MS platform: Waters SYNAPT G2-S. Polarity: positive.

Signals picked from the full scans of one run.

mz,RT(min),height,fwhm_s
549.9154,9.62,3.4e3,21
279.2304,9.62,3.3e3,21
790.5680,9.62,2.2e3,56
1080.7914,9.65,3.1e3,16
1101.7285,9.65,2.8e3,14
405.3322,9.65,2.5e3,12
543.3775,9.65,2.4e3,12
875.5098,9.65,2.4e3,8
464.3477,9.65,2.2e3,51
483.1794,9.65,2.1e3,58
562.3555,9.69,4.2e3,16
532.3548,9.69,3.6e3,15
563.3533,9.69,2.5e3,16
243.8834,9.69,2.2e3,74
345.2387,9.72,4.0e3,17
537.8684,9.72,3.9e3,8
540.3410,9.72,3.3e3,15
217.1943,9.72,2.0e3,74
1057.6999,9.75,3.9e3,13
283.2234,9.75,3.7e3,8
518.8864,9.75,3.5e3,13
510.3745,9.75,3.0e3,11
173.1318,9.75,2.9e3,13
241.1574,9.75,1.9e3,28
1036.7645,9.79,3.4e3,13
1041.7209,9.79,3.3e3,17
757.0222,9.79,2.9e3,13
109.1007,9.79,2.1e3,17
401.1496,9.79,2.1e3,17
510.3404,9.83,3.6e3,11
